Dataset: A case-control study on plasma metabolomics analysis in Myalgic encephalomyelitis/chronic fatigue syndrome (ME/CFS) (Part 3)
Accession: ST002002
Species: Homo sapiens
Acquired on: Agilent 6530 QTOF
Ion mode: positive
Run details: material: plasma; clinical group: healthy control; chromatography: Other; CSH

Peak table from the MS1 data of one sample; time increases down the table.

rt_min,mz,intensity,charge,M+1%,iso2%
3.70,858.224,2.6e3,-,-,-
3.71,303.309,5.5e3,-,-,-
3.72,507.422,5.8e3,-,-,-
3.72,520.885,3.5e3,1,54,-
3.72,246.241,2.4e3,-,-,-
3.72,674.530,2.2e3,-,-,-
3.72,548.462,2.2e3,-,-,-
3.73,381.294,2.7e3,-,-,-
3.74,276.198,2.5e3,-,-,-
3.74,596.512,6.7e3,1,52,-
3.74,673.527,4.5e3,-,-,-
3.74,269.246,2.5e3,-,-,-
3.74,494.412,2.4e3,-,-,-
3.74,376.341,2.1e3,-,-,-
3.75,750.559,2.8e3,-,-,-
3.76,552.481,7.2e3,1,44,-
3.76,178.119,3.1e3,-,-,-
3.76,239.146,2.8e3,-,-,-
3.77,267.251,4.4e3,-,-,-
3.77,283.261,4.2e3,-,-,-
3.77,255.232,4.1e3,-,-,-
3.77,151.096,3.0e3,-,-,-
3.78,242.120,3.9e3,-,-,-
3.78,299.259,2.3e3,-,-,-
3.78,411.181,2.2e3,-,-,-
3.79,228.210,5.6e3,-,-,-
3.79,205.187,2.5e3,-,-,-
3.79,536.916,2.3e3,-,-,-
3.79,992.742,3.7e3,1,58,-
3.79,152.102,2.4e3,-,-,-
3.80,508.451,6.1e3,-,-,-
3.80,178.123,4.0e3,-,-,-
3.80,436.330,3.9e3,-,-,-
3.81,323.196,3.3e3,-,-,-
3.81,275.279,3.1e3,-,-,-
3.81,614.409,2.9e3,-,-,-
3.81,231.138,2.3e3,-,-,-
3.81,572.362,2.3e3,-,-,-
3.82,436.335,3.6e3,-,-,-
3.82,924.013,2.8e3,-,-,-
3.82,254.244,2.7e3,-,-,-
3.83,272.261,4.0e3,-,-,-
3.83,153.137,2.6e3,-,-,-
3.84,535.911,4.9e3,-,-,-
3.84,197.177,4.6e3,-,-,-
3.84,165.112,3.7e3,-,-,-
3.84,544.921,3.2e3,-,-,-
3.84,359.314,3.0e3,-,-,-
3.84,463.352,5.6e3,-,-,-
3.84,228.105,4.1e3,-,-,-
3.84,516.426,2.9e3,-,-,-
3.85,530.441,8.6e3,-,-,-
3.85,520.434,8.1e3,-,-,-
3.85,502.407,4.9e3,-,-,-
3.86,487.373,4.4e3,-,-,-
3.86,390.286,3.0e3,-,-,-
3.86,144.112,2.2e3,-,-,-
3.86,127.084,2.1e3,-,-,-
3.87,582.394,3.2e3,-,-,-
3.87,242.226,3.0e3,-,-,-
3.87,323.199,2.9e3,-,-,-
3.87,161.074,2.1e3,-,-,-
3.88,136.069,3.1e3,-,-,-
3.89,523.882,3.8e3,-,-,-
3.89,283.262,3.3e3,-,-,-
3.89,661.520,2.5e3,-,-,-
3.91,544.924,2.7e3,-,-,-
3.94,934.639,8.1e3,1,83,-
3.94,352.245,3.0e3,-,-,-
3.94,217.108,2.3e3,-,-,-
3.94,444.448,3.6e3,-,-,-
3.94,534.449,3.0e3,-,-,-
3.95,240.226,7.4e3,-,-,-
3.95,228.106,4.1e3,-,-,-
3.95,166.098,3.9e3,-,-,-
3.95,151.099,3.0e3,-,-,-
3.96,228.109,3.5e3,-,-,-
3.96,323.195,3.2e3,-,-,-
3.96,352.109,3.0e3,-,-,-
3.96,465.391,2.2e3,-,-,-
3.97,200.075,4.1e3,-,-,-
3.97,560.949,2.7e3,-,-,-
3.97,246.240,2.4e3,-,-,-
3.98,242.121,4.7e3,-,-,-
3.99,205.188,4.3e3,-,-,-
3.99,438.499,3.2e3,-,-,-
3.99,128.106,2.4e3,-,-,-
3.99,484.462,2.4e3,-,-,-
3.99,199.168,2.1e3,-,-,-
4.00,250.985,4.6e3,-,-,-
4.00,433.330,4.1e3,1,45,-
4.00,258.101,3.4e3,-,-,-
4.00,521.445,2.6e3,-,-,-
4.00,219.205,2.2e3,-,-,-
4.00,272.148,2.2e3,-,-,-
4.01,748.039,2.7e3,-,-,-
4.01,256.235,2.5e3,-,-,-
4.02,151.095,3.3e3,-,-,-
4.03,267.254,5.4e3,-,-,-
4.03,453.477,5.0e3,-,-,-
4.03,239.150,2.9e3,-,-,-
4.03,144.982,2.4e3,-,-,-
4.03,146.153,3.7e3,-,-,-
4.03,162.117,2.5e3,-,-,-
4.03,352.242,2.4e3,-,-,-
4.04,138.125,5.1e3,-,-,-
4.04,352.107,3.4e3,-,-,-
4.06,453.227,8.1e3,1,27,-
4.06,382.375,2.3e3,-,-,-
4.08,250.988,4.2e3,-,-,-
4.08,606.978,2.6e3,-,-,-
4.08,200.075,4.2e3,-,-,-
4.08,138.906,3.5e3,-,-,-
4.08,524.509,2.6e3,-,-,-
4.08,484.469,2.6e3,-,-,-
4.08,536.912,2.4e3,-,-,-
4.09,151.095,3.4e3,-,-,-
4.10,167.033,4.0e3,-,-,-
4.11,399.345,5.7e3,-,-,-
4.11,269.249,3.2e3,-,-,-
4.11,390.287,2.4e3,-,-,-
4.12,323.195,3.0e3,-,-,-
4.13,283.261,4.3e3,-,-,-
4.13,199.174,2.6e3,-,-,-
4.13,300.146,7.7e3,-,-,-
4.13,776.233,7.4e3,1,62,51
4.13,275.278,6.1e3,-,-,-
4.13,206.089,2.8e3,-,-,-
4.13,518.886,2.7e3,-,-,-
4.13,560.945,2.4e3,-,-,-
4.13,512.465,2.1e3,-,-,-
4.14,195.122,6.1e3,-,-,-
4.14,390.280,2.7e3,-,-,-
4.14,393.288,2.4e3,-,-,-
4.15,165.112,3.7e3,-,-,-
4.15,239.150,3.0e3,-,-,-
4.15,750.562,2.3e3,-,-,-
4.16,740.529,3.5e3,-,-,-
4.16,536.911,2.2e3,-,-,-
4.17,800.411,3.4e3,-,-,-
4.17,697.528,3.0e3,-,-,-
4.18,739.512,3.4e3,-,-,-
4.18,166.102,3.2e3,-,-,-
4.18,781.503,2.8e3,-,-,-
4.18,697.517,2.1e3,-,-,-
4.18,802.407,2.7e3,-,-,-
4.18,218.120,2.3e3,-,-,-
4.19,435.330,5.8e3,-,-,-
4.19,534.451,3.9e3,-,-,-
4.21,255.234,6.0e3,-,-,-
4.21,806.554,3.4e3,-,-,-
4.21,548.459,2.5e3,-,-,-
4.22,522.464,8.0e3,1,44,-
4.22,536.481,4.9e3,1,30,-
4.22,302.151,3.4e3,-,-,-
4.22,748.040,2.1e3,-,-,-
4.23,538.367,3.9e3,1,46,-
4.23,560.949,2.6e3,-,-,-
4.23,544.920,3.2e3,-,-,-
4.23,390.286,2.7e3,-,-,-
4.23,807.550,2.2e3,-,-,-
4.24,748.037,2.4e3,-,-,-
4.25,452.515,3.3e3,-,-,-
4.26,778.543,5.2e3,1,41,-
4.26,413.265,4.3e3,-,-,-
4.26,205.190,4.1e3,-,-,-
4.26,447.346,4.1e3,-,-,-
4.26,350.252,3.4e3,-,-,-
4.26,219.205,3.0e3,-,-,-
4.26,750.554,2.7e3,-,-,-
4.27,869.643,2.9e3,1,73,-
4.27,162.116,2.5e3,-,-,-
4.28,534.448,5.3e3,1,45,-
4.28,723.541,5.1e3,1,37,-
4.28,146.152,5.1e3,-,-,-
4.28,352.249,2.9e3,-,-,-
4.28,520.886,2.1e3,-,-,-
4.28,599.504,4.6e3,1,58,-
4.28,151.098,3.0e3,-,-,-
4.28,301.287,2.7e3,-,-,-
4.28,488.434,2.6e3,-,-,-
4.28,807.538,2.2e3,1,47,-
4.29,548.921,3.0e3,-,-,-
4.29,548.467,2.5e3,-,-,-
4.29,242.221,2.2e3,-,-,-
4.30,780.552,8.6e3,1,70,-
4.30,300.147,7.2e3,-,-,-
4.30,447.349,3.6e3,-,-,-
4.30,246.241,2.5e3,-,-,-
4.31,258.101,4.2e3,-,-,-
4.32,146.154,5.5e3,-,-,-
4.32,258.096,3.9e3,-,-,-
4.32,152.051,2.4e3,-,-,-
4.33,390.285,2.8e3,-,-,-
4.33,854.566,2.6e3,-,-,-
4.34,575.497,4.2e3,-,-,-
4.34,323.197,3.0e3,-,-,-
4.34,254.239,2.3e3,-,-,-
4.35,677.563,3.2e3,-,-,-
4.36,275.275,4.7e3,-,-,-
4.37,804.552,5.4e3,1,44,-
4.37,206.093,3.3e3,-,-,-
4.38,352.246,3.7e3,-,-,-
4.38,153.137,3.7e3,-,-,-
4.38,368.422,2.2e3,-,-,-
4.38,166.102,3.0e3,-,-,-
4.38,436.336,2.7e3,-,-,-
4.38,677.554,2.7e3,-,-,-
4.39,462.149,3.8e3,1,45,38
4.39,199.171,2.1e3,-,-,-
4.40,230.139,5.2e3,-,-,-
4.40,217.109,2.1e3,-,-,-
4.41,267.255,6.1e3,-,-,-
4.41,272.262,3.6e3,-,-,-
4.41,151.099,3.2e3,-,-,-
4.42,240.227,9.1e3,-,-,-
4.42,338.092,6.2e3,-,-,-
4.42,435.321,6.0e3,1,39,-
4.42,447.344,3.0e3,-,-,-
4.42,413.355,2.4e3,-,-,-
4.42,427.369,2.3e3,-,-,-
4.43,165.111,3.4e3,-,-,-
4.43,390.285,2.6e3,-,-,-
4.43,727.574,4.0e3,1,50,-
4.43,614.410,3.8e3,-,-,-
4.43,269.246,2.8e3,-,-,-
4.43,427.379,2.3e3,-,-,-
4.44,774.561,3.6e3,-,-,-
4.44,276.192,2.3e3,-,-,-
4.45,830.569,8.4e3,1,64,31
4.45,450.356,2.3e3,-,-,-
4.45,238.208,2.3e3,-,-,-
4.46,814.424,3.3e3,-,-,-
4.46,281.257,2.3e3,-,-,-
4.47,214.089,3.2e3,-,-,-
4.47,753.534,3.0e3,-,-,-
4.47,151.095,2.1e3,-,-,-
4.47,228.208,8.0e3,-,-,-
4.47,255.235,6.4e3,-,-,-
4.47,197.176,5.8e3,-,-,-
4.48,440.216,4.9e3,-,-,-
4.49,464.387,4.5e3,-,-,-
4.49,219.205,2.7e3,-,-,-
4.49,218.123,2.4e3,-,-,-
4.50,618.512,7.3e3,1,36,23
4.50,632.524,4.6e3,1,60,-
4.50,256.821,2.2e3,-,-,-
4.51,531.406,7.9e3,1,38,-
4.52,166.099,2.8e3,-,-,-
4.52,571.446,2.3e3,-,-,-
4.52,466.536,3.2e3,-,-,-
4.53,254.241,2.3e3,-,-,-
4.54,792.552,5.4e3,1,53,-
4.55,480.394,2.5e3,-,-,-
4.56,570.448,3.8e3,-,-,-
4.56,352.244,2.6e3,-,-,-
4.56,144.981,2.3e3,-,-,-
4.57,564.428,7.7e3,1,25,-
4.57,783.546,2.9e3,-,-,-
4.57,881.418,2.3e3,-,-,-
4.57,275.275,5.4e3,-,-,-
4.57,634.506,4.8e3,1,45,-
4.57,258.100,3.6e3,-,-,-
4.57,715.575,3.4e3,-,-,-
4.58,648.525,4.0e3,-,-,-
4.58,302.144,3.2e3,-,-,-
4.58,931.435,3.1e3,1,61,77
4.58,924.025,2.2e3,-,-,-
4.58,383.327,2.1e3,-,-,-
4.59,758.559,7.2e3,1,33,-
4.59,165.112,3.7e3,-,-,-
4.59,719.568,3.2e3,-,-,-
4.61,606.973,3.2e3,-,-,-
4.61,548.932,2.3e3,-,-,-
4.61,199.171,2.2e3,-,-,-
4.62,850.251,4.9e3,1,64,66
4.62,250.987,4.7e3,-,-,-
4.62,138.126,4.4e3,-,-,-
4.62,242.122,4.3e3,-,-,-
4.62,566.945,3.6e3,-,-,-
4.62,214.090,3.2e3,-,-,-
4.62,429.372,2.9e3,-,-,-
4.62,219.206,2.8e3,-,-,-
4.62,809.569,2.8e3,-,-,-
4.62,269.248,2.8e3,-,-,-
4.64,242.225,3.0e3,-,-,-
4.64,979.758,2.7e3,-,-,-
4.64,717.587,2.6e3,-,-,-
4.64,480.400,2.2e3,-,-,-
4.65,178.121,3.9e3,-,-,-
4.65,153.138,2.7e3,-,-,-
4.66,862.506,3.3e3,-,-,-
4.66,978.761,2.7e3,-,-,-
4.66,136.070,2.6e3,-,-,-
4.66,778.537,2.6e3,-,-,-
4.66,445.368,2.1e3,-,-,-
4.67,323.200,2.8e3,-,-,-
4.67,888.526,2.6e3,1,54,-
4.67,302.146,2.5e3,-,-,-
4.67,514.493,3.0e3,-,-,-
4.67,214.089,2.5e3,-,-,-
4.68,804.549,8.2e3,1,50,-
4.68,907.433,7.8e3,1,47,66
4.68,413.269,3.1e3,-,-,-
4.68,883.575,2.4e3,-,-,-
4.68,140.081,2.2e3,-,-,-
4.68,528.493,2.2e3,-,-,-
4.68,1284.385,2.1e3,1,94,109
4.69,255.234,6.6e3,-,-,-
4.69,162.118,2.6e3,-,-,-
4.70,427.373,4.7e3,-,-,-
4.70,151.097,4.0e3,-,-,-
4.70,200.077,3.2e3,-,-,-
4.70,612.553,3.2e3,-,-,-
4.70,301.287,2.4e3,-,-,-
4.70,218.125,2.2e3,-,-,-
4.71,545.930,2.6e3,-,-,-
4.72,436.332,2.3e3,-,-,-
4.72,528.500,2.3e3,-,-,-
4.73,283.265,3.4e3,-,-,-
4.73,886.395,3.3e3,-,-,-
4.73,352.246,3.2e3,-,-,-
4.73,788.619,3.2e3,-,-,-
4.73,759.566,2.3e3,-,-,-
4.73,368.423,2.2e3,-,-,-
4.74,828.440,6.4e3,1,67,83
4.74,840.623,5.3e3,1,43,-
4.74,343.282,5.0e3,-,-,-
4.74,767.554,3.9e3,-,-,-
4.74,514.501,3.7e3,-,-,-
4.74,239.151,3.4e3,-,-,-
4.74,748.046,2.7e3,-,-,-
4.74,965.537,2.5e3,-,-,-
4.74,890.395,2.3e3,-,-,-
4.74,153.131,2.3e3,-,-,-
4.75,810.539,5.5e3,-,-,-
4.75,888.395,3.3e3,-,-,-
4.75,967.531,2.2e3,-,-,-
4.75,560.947,2.1e3,-,-,-
4.76,785.540,5.3e3,1,38,-
4.76,614.412,4.4e3,-,-,-
4.76,205.188,4.1e3,-,-,-
4.76,540.492,3.1e3,-,-,-
4.76,1205.386,2.8e3,-,-,-
4.76,802.603,2.7e3,1,71,-
4.76,1207.386,2.3e3,-,-,-
4.76,728.580,2.1e3,-,-,-
4.77,1485.133,5.6e3,1,78,42
4.77,1017.837,4.4e3,1,68,-
4.77,1447.117,4.2e3,1,97,52
4.77,592.942,3.9e3,-,-,-
4.77,843.477,2.9e3,-,-,-
4.77,1459.106,2.5e3,1,96,-
4.77,901.428,2.4e3,1,61,-
4.77,188.057,8.2e3,-,-,-
4.77,343.286,6.7e3,2,39,-
4.78,195.122,5.8e3,-,-,-
4.79,1550.110,6.3e3,1,102,63
4.79,1408.139,6.1e3,1,36,-
4.79,413.268,4.3e3,-,-,-
4.79,1562.107,4.0e3,1,58,-
4.79,200.074,3.9e3,-,-,-
4.79,592.950,3.8e3,-,-,-
4.79,258.098,3.5e3,-,-,-
4.79,1637.012,2.6e3,-,-,-
4.80,926.570,3.1e3,1,76,-
4.80,219.205,2.4e3,-,-,-
4.80,1308.375,2.2e3,-,-,-
4.81,577.518,8.8e3,1,55,-
4.82,780.560,5.3e3,1,48,-
4.82,870.535,2.2e3,-,-,-
4.82,1588.130,8.9e3,1,93,68
4.82,944.469,2.8e3,1,56,81
4.82,777.055,2.7e3,-,-,-
4.82,1576.125,2.3e3,-,-,-
4.82,126.105,2.2e3,-,-,-
4.82,150.029,2.1e3,-,-,-
4.83,790.573,6.3e3,1,64,-
4.83,386.377,5.4e3,-,-,-
4.83,1120.828,4.9e3,1,60,34
4.83,178.122,4.8e3,-,-,-
4.83,884.605,4.5e3,-,-,-
4.83,520.883,4.5e3,-,-,-
4.83,1535.145,3.4e3,-,-,-
4.83,1537.150,3.3e3,1,61,-
4.83,1514.111,3.1e3,-,-,-
4.83,548.924,3.1e3,-,-,-
4.83,615.413,3.0e3,-,-,-
4.83,246.239,2.7e3,-,-,-
4.83,829.049,2.6e3,-,-,-
4.84,740.542,5.2e3,-,-,-
4.84,206.093,4.0e3,-,-,-
4.84,748.037,3.4e3,-,-,-
4.84,136.073,2.4e3,-,-,-
4.84,816.592,2.2e3,-,-,-
4.84,952.590,2.1e3,-,-,-
4.85,912.529,5.5e3,-,-,-
4.85,1638.140,5.2e3,1,112,69
4.85,991.398,5.1e3,1,46,-
4.85,716.563,4.6e3,-,-,-
